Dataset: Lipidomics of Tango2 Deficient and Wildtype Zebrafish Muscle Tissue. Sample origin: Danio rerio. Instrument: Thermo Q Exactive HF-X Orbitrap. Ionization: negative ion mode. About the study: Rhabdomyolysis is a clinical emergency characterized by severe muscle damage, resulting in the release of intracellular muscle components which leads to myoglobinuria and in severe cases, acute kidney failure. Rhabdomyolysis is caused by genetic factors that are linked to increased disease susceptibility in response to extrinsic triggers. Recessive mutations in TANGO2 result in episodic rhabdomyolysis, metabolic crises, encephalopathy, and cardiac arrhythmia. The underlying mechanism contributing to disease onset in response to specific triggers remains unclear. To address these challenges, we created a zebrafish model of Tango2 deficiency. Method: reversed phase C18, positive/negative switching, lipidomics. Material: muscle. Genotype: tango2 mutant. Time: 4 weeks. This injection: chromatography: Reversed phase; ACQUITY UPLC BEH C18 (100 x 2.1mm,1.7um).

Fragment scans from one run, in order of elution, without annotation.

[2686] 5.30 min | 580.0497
M/Z = 60.9183,60.9217,127.8686,269.2819,367.0365,436.3934,491.0439,540.0367,559.0352,560.0465,580.0504
Relative = 2,1,1,1,9,1,2,1,2,2,100

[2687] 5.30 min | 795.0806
M/Z = 60.9240,60.9273,301.7108,486.5198,709.4980,795.0745
Relative = 96,47,60,28,100,96

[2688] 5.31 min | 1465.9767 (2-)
M/Z = 128.8644,134.1698,218.7195,219.5067,245.7317,423.4259,1322.0771,1502.8137
Relative = 25,19,100,22,19,21,26,25

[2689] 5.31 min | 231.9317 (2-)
M/Z = 99.9248,100.9327,115.9199,116.9277,127.8696,129.9350,142.9436,143.9512,159.8598,175.9415,181.8969,186.9345,187.9418,218.7109
Relative = 65,26,42,43,100,24,23,37,34,86,27,35,48,20

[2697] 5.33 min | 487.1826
M/Z = 67.9088,73.0397,85.0399,125.8724,126.8807,157.8627,160.8422,173.0583,192.0916,219.0351,259.1068,301.1159,414.1662,487.1838
Relative = 2,72,9,19,7,4,3,9,3,9,100,3,40,67

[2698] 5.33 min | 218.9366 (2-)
M/Z = 129.8666,160.8415,170.9867,174.9895,175.0367,178.9921,184.8762,190.9915,198.9799,198.9990,201.8348,201.8795,202.8869,237.8556
Relative = 27,100,15,71,12,26,17,12,27,24,47,26,15,14

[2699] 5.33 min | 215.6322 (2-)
M/Z = 60.5650,122.8935,125.8725,126.8803,127.8697,128.9950,157.8625,159.0422,166.9923,170.8707,182.8596,194.9874,197.1184,219.1384
Relative = 1,3,100,7,2,2,28,1,3,5,3,4,2,3

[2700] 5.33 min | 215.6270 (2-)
M/Z = 61.9875,116.9951,122.8935,125.8725,126.8802,153.1276,157.8625,159.0413,166.9921,170.8704,182.8594,194.9873,195.0059,219.1272
Relative = 1,1,2,100,7,1,28,1,3,4,1,4,1,2

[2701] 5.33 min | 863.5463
M/Z = 60.9153,128.8592,213.0148,630.9127,702.3384,756.9683
Relative = 64,30,100,28,64,33

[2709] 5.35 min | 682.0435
M/Z = 61.0900,143.0106,213.0146,218.1797,218.2056,229.0098,239.0118,296.3396,301.7009,352.2252,387.0228,453.0329,650.0562,682.0425
Relative = 4,21,36,8,17,9,6,4,4,4,5,100,9,54

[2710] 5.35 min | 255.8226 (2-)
M/Z = 201.8346,217.8504,219.8455,255.8220
Relative = 2,2,100,2

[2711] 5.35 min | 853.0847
M/Z = 79.0799,130.8982,213.0140,215.9644,215.9907,587.3642,630.3425,853.0863
Relative = 12,13,13,41,100,13,15,59

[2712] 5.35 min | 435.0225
M/Z = 152.9943,172.8144,216.0206,216.0462,290.9831,327.0055,347.0140,367.0159,374.9877,395.0047,415.0142,435.0233
Relative = 1,1,3,2,1,2,2,1,1,1,2,100

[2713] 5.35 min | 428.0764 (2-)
M/Z = 57.5452,60.7322,67.2414,82.5600,127.8700,159.8918,160.8416,216.0167,229.6488,287.3532,301.7036,393.1062,428.0757
Relative = 2,2,2,2,4,2,100,20,2,2,4,2,29

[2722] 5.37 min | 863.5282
M/Z = 213.0145,215.9908,216.0169,318.8332,435.0274,694.5616
Relative = 33,40,100,16,13,14

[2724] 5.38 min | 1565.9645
M/Z = 109.5312,112.7905,208.7298,219.0638,552.4551
Relative = 20,24,21,100,29

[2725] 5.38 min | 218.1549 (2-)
M/Z = 61.9874,127.8695,128.8779,158.8459,158.8926,159.8596,172.8668,172.8821,174.9893,178.9913,181.8971,198.9814,198.9999,199.8382
Relative = 2,100,8,4,2,29,4,2,6,1,7,2,3,2

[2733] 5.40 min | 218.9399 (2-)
M/Z = 60.9194,128.8701,129.8666,158.8923,160.8416,170.9875,174.9896,178.9921,184.8764,198.9821,198.9987,201.8344,201.8790,202.8869
Relative = 14,11,29,14,100,18,57,21,12,25,23,21,17,20

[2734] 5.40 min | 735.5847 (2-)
M/Z = 55.7597,55.8457,57.0098,60.9175,102.6336,102.8885,105.9867,347.6596,493.3495,555.1124
Relative = 45,50,46,100,52,53,53,66,67,57

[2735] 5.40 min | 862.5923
M/Z = 134.8431,164.7977,213.0147,776.7250
Relative = 35,28,100,37

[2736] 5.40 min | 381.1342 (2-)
M/Z = 60.5750,75.3381,96.9592,126.8805,154.0536,186.5853,208.0762,218.7722,240.0673,300.9936,322.6530,340.9891,360.9964,381.1362
Relative = 5,3,12,6,9,3,10,8,10,3,3,11,3,100

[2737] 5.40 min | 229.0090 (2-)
M/Z = 80.9158,99.9245,100.9250,125.8724,157.8622,181.8974,182.8280,184.9224,188.9970,202.8871,204.8847,209.0032,218.7708,229.0099
Relative = 37,2,2,10,2,6,2,2,3,2,3,5,4,100

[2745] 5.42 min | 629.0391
M/Z = 70.9412,135.8741,325.1911,423.3804,471.7823,609.0375,629.0392
Relative = 2,1,2,1,2,3,100

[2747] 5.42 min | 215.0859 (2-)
M/Z = 122.8932,125.8724,126.8798,128.9943,157.8624,159.0419,166.9921,170.8707,182.8601,186.8985,194.9873,195.0066,197.1178,219.1451
Relative = 4,100,7,3,27,2,7,4,11,2,9,2,2,5

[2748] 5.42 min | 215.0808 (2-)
M/Z = 122.8933,125.8724,126.8808,128.9954,153.1273,157.8626,159.0428,166.9926,170.8706,182.8597,186.8970,194.9875,197.1188,219.1516
Relative = 5,100,6,3,3,26,3,6,4,10,3,11,3,3

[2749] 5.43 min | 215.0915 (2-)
M/Z = 122.8935,125.8724,126.8802,153.1279,157.8625,159.0424,166.9924,170.8707,182.8596,186.8967,194.9876,195.0069,197.1180,219.1381
Relative = 4,100,7,3,27,4,6,5,10,3,11,3,3,4

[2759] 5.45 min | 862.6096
M/Z = 60.9152,60.9184,213.0139,405.1149,443.8781,616.8038,701.8355,765.6354
Relative = 31,62,100,34,33,35,65,35

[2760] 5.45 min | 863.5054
M/Z = 213.0145,216.2547,326.1462
Relative = 100,31,34

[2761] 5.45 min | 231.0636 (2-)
M/Z = 99.9249,115.9198,127.8696,140.9598,159.0420,167.0672,175.9411,184.9500,187.0730,187.9413,190.9922,210.9999,218.7209,231.0637
Relative = 12,10,18,9,46,24,12,36,9,8,13,14,9,100

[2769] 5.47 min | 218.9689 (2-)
M/Z = 60.9202,127.8694,129.8664,160.8415,170.9872,174.9895,178.9927,184.8758,190.9921,198.9817,198.9996,201.8349,201.8786,202.8864
Relative = 15,16,34,100,18,69,29,25,14,22,24,28,18,27

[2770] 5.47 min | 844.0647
M/Z = 60.9194,102.9538,457.5139,701.9411
Relative = 100,31,35,55

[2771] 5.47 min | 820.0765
M/Z = 173.9637,301.7033,315.2559,334.8420,449.8642,820.0741
Relative = 16,36,14,17,15,100

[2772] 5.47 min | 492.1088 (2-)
M/Z = 60.5687,75.7014,158.3237,162.8387,184.8751,202.8423,202.8873,219.0201,219.0455,220.8531,397.7283,453.1925,456.1333,463.5070
Relative = 11,7,7,20,11,12,11,14,22,100,8,8,65,7

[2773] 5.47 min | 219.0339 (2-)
M/Z = 127.8691,128.8697,129.8665,160.8415,170.9870,174.9895,178.9923,184.8761,190.9935,198.9810,198.9988,201.8348,201.8787,202.8865
Relative = 11,10,34,100,16,54,22,17,10,20,23,45,19,19

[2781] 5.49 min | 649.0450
M/Z = 85.9402,99.9384,104.1370,119.0960,134.9185,213.0145,215.2235,347.0126,367.0212,387.0258,435.0225,580.0520,629.0413,649.0457
Relative = 1,1,1,1,1,4,17,3,2,3,22,3,4,100

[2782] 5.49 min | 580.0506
M/Z = 75.9140,176.8561,218.0836,367.0358,467.7457,491.0465,559.0354,560.0436,580.0500
Relative = 1,1,4,9,1,1,2,3,100

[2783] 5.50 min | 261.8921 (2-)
M/Z = 160.8416,202.8864,210.8926,217.4022,219.8454,220.8537,223.8393,224.9074,225.8375,228.9023,242.9187,246.8692,261.8929,279.8567
Relative = 20,7,11,12,100,7,67,7,8,18,22,39,47,10

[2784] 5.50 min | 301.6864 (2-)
M/Z = 60.5559,116.9950,219.4780,219.5032,221.8426,223.8399,248.8677,250.8632,261.3647,262.8828,263.8898,264.8806,265.8867,281.9893
Relative = 25,14,41,22,46,19,21,15,18,23,100,15,39,19

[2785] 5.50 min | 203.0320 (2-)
M/Z = 116.9950,123.8771,143.8650,154.9923,159.0421,159.8545,160.0455,160.8922,161.8934,165.8357,166.8327,182.9880,203.0322,221.8422
Relative = 2,5,2,2,100,2,3,11,3,3,8,4,32,4

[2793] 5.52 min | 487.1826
M/Z = 73.0397,85.0397,125.8728,126.8798,134.0442,160.8421,164.8353,173.0577,259.1066,336.7618,414.1641,426.9867,431.0910,487.1831
Relative = 85,10,11,4,3,5,8,14,100,3,16,4,3,66

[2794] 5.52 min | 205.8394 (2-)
M/Z = 123.8770,125.8724,157.8625,160.8416,161.8495,162.9825,174.8608,205.8398,219.1258,223.8397
Relative = 2,100,24,26,27,1,1,4,2,2

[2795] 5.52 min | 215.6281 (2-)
M/Z = 61.9873,122.8933,125.8724,126.8803,127.8694,157.8625,159.0423,166.9921,170.8703,182.8600,194.9882,195.0066,197.1175,219.1167
Relative = 1,2,100,8,1,27,1,2,4,2,5,1,1,1

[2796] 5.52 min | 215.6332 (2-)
M/Z = 122.8934,125.8725,126.8805,127.8699,157.8626,159.0422,166.9926,170.8705,182.8595,194.9881,195.0055,197.1184,218.7098
Relative = 2,100,7,1,24,2,3,5,2,4,1,1,4

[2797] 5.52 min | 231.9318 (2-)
M/Z = 99.9249,100.9326,115.9197,116.9274,127.8695,129.9351,142.9435,143.9513,159.8592,175.9413,181.8976,186.9345,187.9418,218.7008
Relative = 71,26,39,36,100,27,21,32,23,74,24,36,46,24

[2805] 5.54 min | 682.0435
M/Z = 51.0538,143.0106,160.8417,213.0145,218.1833,218.2093,224.2431,229.0096,239.0115,433.0251,453.0336,537.3075,650.0557,682.0421
Relative = 4,19,4,28,12,5,4,4,5,4,100,3,11,50

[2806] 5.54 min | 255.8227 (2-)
M/Z = 201.8346,217.8500,219.8454,255.8223
Relative = 2,2,100,2

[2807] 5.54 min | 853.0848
M/Z = 215.9669,215.9934,286.8935,483.2797,492.2150,720.5433,853.0851
Relative = 100,85,20,19,20,19,79

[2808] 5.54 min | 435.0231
M/Z = 60.9199,115.1242,152.9961,154.1585,307.0004,327.0076,347.0121,367.0168,374.9885,378.1544,395.0005,415.0197,435.0234
Relative = 2,1,1,1,1,2,2,1,1,1,1,3,100

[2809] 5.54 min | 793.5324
M/Z = 60.9138,60.9170,132.1766,134.1799,251.1880,279.2335,424.9105,494.7727,701.8116,793.5253
Relative = 14,40,14,13,16,100,15,13,15,37

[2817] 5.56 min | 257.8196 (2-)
M/Z = 219.8455,221.8425,257.8196
Relative = 47,100,3

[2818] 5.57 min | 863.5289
M/Z = 92.9391,143.9655,213.0148,216.0051,435.0235
Relative = 8,9,30,100,12

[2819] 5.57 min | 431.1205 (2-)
M/Z = 57.0085,60.5672,160.8422,162.8389,171.0562,173.0578,199.0374,219.0403,231.0101,231.0751,370.9854,390.9936,411.0031,431.1182
Relative = 4,3,5,9,7,41,64,11,8,100,4,7,9,18

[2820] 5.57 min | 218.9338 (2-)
M/Z = 60.9269,127.8694,129.8665,160.8416,166.8658,170.9875,174.9894,178.9925,184.8756,198.9815,199.0003,201.8347,201.8790,202.8870
Relative = 13,13,28,100,14,17,63,19,13,26,29,47,19,18

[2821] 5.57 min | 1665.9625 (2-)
M/Z = 138.0919,142.9918,301.6498,572.9029,630.2039,712.2387
Relative = 45,57,90,53,51,100

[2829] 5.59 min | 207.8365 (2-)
M/Z = 60.9194,122.8932,125.8724,127.8695,157.8625,159.8595,161.8852,162.8386,162.9823,163.8465,163.9858,176.8575,207.8382,219.3456
Relative = 1,1,55,100,12,27,2,42,1,38,2,3,5,1

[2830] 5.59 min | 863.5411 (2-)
M/Z = 60.9255,87.0032,118.0354,213.0134,271.9167,330.6210,435.0222,571.7856,589.6774,651.7859,709.1537
Relative = 91,38,35,100,47,38,62,39,36,38,89

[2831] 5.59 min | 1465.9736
M/Z = 147.0003,231.8378,238.0950,301.7093,323.0439,710.8396,710.9645
Relative = 28,35,32,100,32,38,63

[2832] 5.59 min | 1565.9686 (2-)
M/Z = 148.3085,448.0573,531.6976,702.0336,702.1529,859.9510
Relative = 56,65,66,90,100,73

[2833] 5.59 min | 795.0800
M/Z = 60.9165,78.1022,143.1270,602.9685,657.7244,701.9073,795.0807
Relative = 64,24,29,26,31,37,100

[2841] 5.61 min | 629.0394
M/Z = 58.9872,160.8422,195.0007,481.0100,521.0262,562.8493,609.0358,629.0397
Relative = 1,1,1,1,1,1,3,100

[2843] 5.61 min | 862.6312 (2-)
M/Z = 60.5661,86.8016,87.7764,88.1738,112.7366,165.4014,176.8898,213.0145,219.1325,219.1588,287.5899,298.1239,353.7728,671.0217
Relative = 62,26,30,32,38,30,33,100,91,73,33,34,36,33

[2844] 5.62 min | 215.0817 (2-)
M/Z = 122.8931,125.8724,126.8807,128.9952,153.1273,157.8625,159.0424,166.9919,170.8703,182.8602,186.8978,194.9875,195.0058,219.1455
Relative = 4,100,7,3,2,26,3,6,5,10,3,11,2,5

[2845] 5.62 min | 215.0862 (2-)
M/Z = 122.8939,125.8724,126.8801,128.9953,153.1273,157.8625,159.0421,166.9920,170.8707,182.8589,186.8977,194.9873,197.1180,219.1194
Relative = 5,100,8,3,3,27,3,5,3,8,3,10,2,3

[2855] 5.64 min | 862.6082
M/Z = 213.0146,219.0385,622.8293
Relative = 61,100,24

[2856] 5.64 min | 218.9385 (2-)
M/Z = 127.8694,129.8662,160.8415,170.9869,174.9891,175.0370,178.9919,184.8760,198.9824,199.0000,201.8342,201.8788,215.5744,215.6011
Relative = 15,22,100,21,52,16,21,18,27,32,42,16,21,40

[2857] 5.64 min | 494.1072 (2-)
M/Z = 60.7873,60.7904,125.8725,162.8390,204.8401,204.8844,215.5813,219.8637,220.8528,222.8501,297.2813,456.1351,458.1311,494.1031
Relative = 17,12,13,69,28,13,100,10,37,86,33,24,70,35

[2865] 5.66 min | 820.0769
M/Z = 60.9195,60.9601,426.2148,539.0748,665.7672,702.4333,820.0797
Relative = 31,13,14,13,12,20,100

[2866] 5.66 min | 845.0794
M/Z = 60.9152,60.9187,73.9173,118.0462,141.0549,193.9889,250.1876,301.7091,375.6975,428.4219,659.7056,702.4410,731.7788,845.0757
Relative = 31,58,30,37,38,33,29,54,28,35,32,68,35,100

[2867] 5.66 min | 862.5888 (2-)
M/Z = 60.5990,82.6999,88.4050,141.3980,190.8842,197.4213,213.0137,218.1180,322.9158
Relative = 22,17,18,18,18,16,31,100,17

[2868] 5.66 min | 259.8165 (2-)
M/Z = 59.0240,60.6942,199.0371,203.8327,205.8283,216.4462,217.8493,218.9891,221.8424,223.8394,238.9923,239.8524,259.8166,277.5227
Relative = 1,2,1,2,1,8,2,1,100,68,1,1,3,1

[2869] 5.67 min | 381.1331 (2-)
M/Z = 50.3111,60.6922,96.9593,126.8805,154.0528,185.5725,208.0753,216.4374,240.0661,287.9808,300.9911,340.9904,360.9987,381.1363
Relative = 2,7,7,6,11,3,13,24,11,3,5,10,8,100

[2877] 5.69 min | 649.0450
M/Z = 213.0151,215.2087,215.2339,347.0140,387.0247,431.8053,434.0248,435.0228,501.0140,521.0198,541.0239,580.0494,629.0354,649.0460
Relative = 3,15,4,3,2,2,2,21,2,2,1,2,3,100

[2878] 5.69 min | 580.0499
M/Z = 163.8232,216.1009,216.1273,282.8975,367.0366,491.0478,559.0374,560.0443,563.3654,580.0502
Relative = 1,5,2,1,8,2,2,2,1,100

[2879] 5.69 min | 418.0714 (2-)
M/Z = 52.5172,54.4811,60.5774,66.5399,119.3639,136.0275,160.8409,162.8386,164.8362,178.8045,218.7370,378.1492,383.1044,418.0755
Relative = 1,2,2,2,2,1,4,100,2,1,8,2,3,35

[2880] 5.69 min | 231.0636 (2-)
M/Z = 99.9247,115.9194,127.8695,140.9596,156.9547,159.0421,167.0672,175.9416,184.9499,187.0733,190.9920,210.9991,216.1270,231.0637
Relative = 10,8,18,7,7,46,28,11,30,9,12,15,22,100

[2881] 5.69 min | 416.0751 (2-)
M/Z = 60.7199,60.7230,80.3301,125.8723,160.8416,162.8386,191.1615,208.4962,216.1176,328.0109,355.6901,381.1058,382.0214,416.0757
Relative = 2,3,2,2,100,7,2,2,16,2,2,4,2,28

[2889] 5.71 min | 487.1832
M/Z = 73.0397,85.0396,118.9717,125.8728,160.8405,173.0573,216.0555,216.0821,250.8234,259.1066,301.1173,414.1656,487.1827
Relative = 74,9,3,4,4,9,9,20,3,100,4,6,69

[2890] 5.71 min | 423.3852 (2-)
M/Z = 59.5088,125.8725,179.9964,219.1115,219.1379,252.9133,263.0267,266.4829,292.8799,301.6658,316.9875,402.9944,423.3854,431.1494
Relative = 2,2,1,3,5,2,1,2,2,2,1,3,100,2

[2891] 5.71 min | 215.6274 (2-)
M/Z = 60.5655,61.9871,122.8935,123.9018,125.8724,126.8802,157.8625,166.9921,170.8704,182.8595,194.9871,195.0064,219.1316
Relative = 1,1,3,1,100,7,26,2,5,2,5,1,3

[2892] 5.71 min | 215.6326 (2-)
M/Z = 122.8932,125.8724,126.8803,127.8694,128.9953,153.1281,157.8625,159.0422,166.9919,170.8705,182.8600,194.9872,195.0054,219.1160
Relative = 3,100,8,1,1,1,30,1,2,4,1,5,2,2

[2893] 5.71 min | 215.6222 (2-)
M/Z = 61.9872,122.8935,125.8724,126.8801,153.1285,157.8625,159.0427,166.9918,170.8707,182.8595,194.9871,195.0064,197.1184,219.1140
Relative = 1,3,100,7,1,28,1,3,3,2,4,1,2,3

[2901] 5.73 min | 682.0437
M/Z = 143.0108,146.8413,160.8422,213.0147,218.1833,218.2088,229.0096,239.0109,272.1820,383.0326,419.3022,453.0335,650.0518,682.0410
Relative = 20,4,5,34,11,6,7,4,4,5,4,100,10,46

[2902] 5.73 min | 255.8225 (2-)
M/Z = 112.9850,201.8340,217.8501,219.8454,255.8231
Relative = 1,2,2,100,2

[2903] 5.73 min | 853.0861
M/Z = 86.0342,134.0005,215.9843,380.9501,692.7917,841.9382,853.0855
Relative = 13,11,100,11,9,12,56

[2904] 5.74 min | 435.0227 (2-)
M/Z = 60.5546,121.3795,168.7239,186.0271,219.5207,233.0062,327.0025,328.9845,347.0114,351.1000,367.0179,415.0201,435.0231
Relative = 1,1,1,1,2,1,2,1,3,1,1,3,100

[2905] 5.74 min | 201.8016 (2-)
M/Z = 61.9873,141.8674,159.8782,159.8933,164.8356,165.8360,166.8327,166.8656,184.8761,201.8018,219.5201,219.8453
Relative = 2,6,3,10,100,1,30,1,2,83,1,8

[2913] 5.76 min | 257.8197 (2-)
M/Z = 216.0115,219.8455,221.8425,257.8189
Relative = 3,46,100,2

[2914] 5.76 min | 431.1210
M/Z = 57.0084,143.0492,171.0560,173.0579,199.0374,215.9842,216.0206,231.0098,231.0751,301.7066,370.9936,390.9954,411.0038,431.1173
Relative = 4,5,6,47,70,12,9,8,100,4,4,8,13,19

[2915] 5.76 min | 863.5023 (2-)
M/Z = 60.5677,81.9986,122.0429,213.0141,219.0413,219.0675,248.2517,360.7884,598.8563,728.5256
Relative = 43,24,23,72,37,100,25,29,28,25

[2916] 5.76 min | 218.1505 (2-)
M/Z = 60.9208,127.8694,128.8779,158.8462,159.8595,170.9863,172.8667,173.9953,174.9903,178.9921,181.8968,198.9813,198.9991,199.8383
Relative = 3,100,8,9,29,3,3,3,10,4,7,4,6,3

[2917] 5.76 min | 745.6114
M/Z = 60.9161,69.6668,75.1773,241.3932,301.6603,374.3584
Relative = 76,31,32,34,100,37
